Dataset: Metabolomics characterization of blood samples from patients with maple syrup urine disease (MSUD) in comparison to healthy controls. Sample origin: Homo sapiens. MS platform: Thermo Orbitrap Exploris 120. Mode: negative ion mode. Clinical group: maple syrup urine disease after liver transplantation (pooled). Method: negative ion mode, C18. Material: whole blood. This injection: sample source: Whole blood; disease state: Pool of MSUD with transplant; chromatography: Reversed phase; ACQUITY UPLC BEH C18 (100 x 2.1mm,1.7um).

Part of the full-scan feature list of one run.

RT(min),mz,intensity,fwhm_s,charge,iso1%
3.39,739.5345,6.0e4,7,-,-
3.39,846.5631,5.1e4,2,-,-
3.40,156.9909,5.2e5,71,-,-
3.40,823.5306,5.2e4,4,-,-
3.40,730.5030,6.4e5,7,1,41
3.40,255.2242,6.8e4,24,-,-
3.40,283.2541,6.7e4,6,-,-
3.40,481.2468,5.4e4,8,-,-
3.41,784.5498,1.4e5,6,-,-
3.41,688.5461,8.7e4,10,-,-
3.41,722.5933,6.6e4,5,-,-
3.41,293.1395,6.4e4,47,-,-
3.41,765.5937,5.4e4,6,-,-
3.41,764.5561,5.8e5,11,1,45
3.41,810.5649,1.2e5,14,-,-
3.41,838.5958,1.2e5,8,1,67
3.41,804.5394,1.1e5,6,1,54
3.41,881.5183,8.9e4,4,1,71
3.41,778.5034,6.4e4,5,-,-
3.41,755.5827,6.2e4,32,-,-
3.41,697.5434,5.1e4,5,-,-
3.42,826.5969,6.8e5,9,-,-
3.42,860.6024,3.4e5,8,1,50
3.42,795.5749,1.2e5,12,1,31
3.42,785.5540,7.7e4,15,-,-
3.42,752.4880,7.3e4,5,-,-
3.42,790.5393,5.9e5,9,-,-
3.42,752.5607,2.9e5,12,1,61
3.42,778.5396,9.1e4,6,-,-
3.42,177.0383,5.7e4,6,-,-
3.42,220.9602,5.1e4,6,-,-
3.43,607.4218,1.8e5,6,1,42
3.43,811.5692,9.2e4,6,-,-
3.43,846.5869,6.8e4,9,-,-
3.43,678.4953,6.0e4,8,-,-
3.43,213.1496,5.2e4,5,-,-
3.43,593.4061,5.0e4,3,-,-
3.43,702.6044,7.2e4,13,-,-
3.44,827.6003,4.0e5,8,1,23
3.44,814.5512,3.4e5,9,-,-
3.44,738.5400,8.6e4,12,-,-
3.44,165.0408,6.4e4,9,-,-
3.44,445.3689,6.1e4,5,-,-
3.44,185.1183,5.0e4,12,-,-
3.44,287.9943,3.9e5,82,-,-
3.44,791.5428,3.3e5,10,-,-
3.44,675.5204,1.9e5,8,-,-
3.44,702.5354,1.2e5,10,-,-
3.44,734.4769,1.2e5,5,1,36
3.44,846.5605,7.2e4,3,-,-
3.44,889.5781,6.8e4,5,-,-
3.44,221.9580,6.3e4,32,-,-
3.44,676.5886,5.2e4,12,-,-
3.45,802.5251,1.4e5,6,1,50
3.45,933.7257,9.0e4,11,-,-
3.45,728.5548,5.7e4,8,-,-
3.45,776.5606,2.2e5,10,1,62
3.45,913.5804,8.4e4,9,-,-
3.45,255.2419,5.1e4,1,-,-
3.46,425.3638,1.0e5,7,1,31
3.46,173.0819,5.8e4,16,-,-
3.46,277.1809,4.9e4,13,-,-
3.46,736.4941,1.2e5,11,-,-
3.46,815.5538,9.3e4,8,-,-
3.46,90.2833,8.6e4,8,-,-
3.46,676.5239,7.8e4,9,-,-
3.47,162.0296,5.5e4,4,-,-
3.47,171.0663,5.1e4,2,-,-
3.47,785.5081,5.0e4,2,-,-
3.47,858.5865,2.5e5,13,-,-
3.47,693.4505,6.7e4,5,-,-
3.47,280.2364,5.2e4,15,-,-
3.48,720.8974,1.3e5,4,-,-
3.48,693.5309,6.1e4,5,-,-
3.48,283.2541,5.8e4,2,-,-
3.48,868.6073,4.8e5,13,1,54
3.48,824.5085,1.7e5,5,1,49
3.48,739.5116,5.5e4,4,-,-
3.48,283.2560,5.1e4,1,-,-
3.49,794.5700,2.0e5,12,-,-
3.49,914.5841,6.0e4,6,-,-
3.49,786.5078,5.9e5,6,1,50
3.49,806.4980,2.8e5,5,1,57
3.49,727.5484,2.2e5,16,-,-
3.49,831.6316,7.0e4,10,-,-
3.50,832.5137,6.1e5,8,1,55
3.50,801.5847,2.4e5,8,-,-
3.50,790.5608,7.0e4,8,-,-
3.50,873.7059,7.5e4,18,-,-
3.50,196.0252,6.9e4,26,-,-
3.50,737.4965,6.1e4,9,-,-
3.50,674.4849,4.5e5,8,1,24
3.50,259.9994,1.9e5,29,-,-
3.50,238.9688,5.2e4,33,-,-
3.51,721.3989,1.2e5,5,-,-
3.51,730.5381,9.4e4,10,-,-
3.51,806.5871,5.6e4,12,-,-
3.51,667.5157,5.6e4,7,-,-
3.51,283.2744,5.3e4,6,-,-
3.52,830.6275,1.1e5,9,-,-
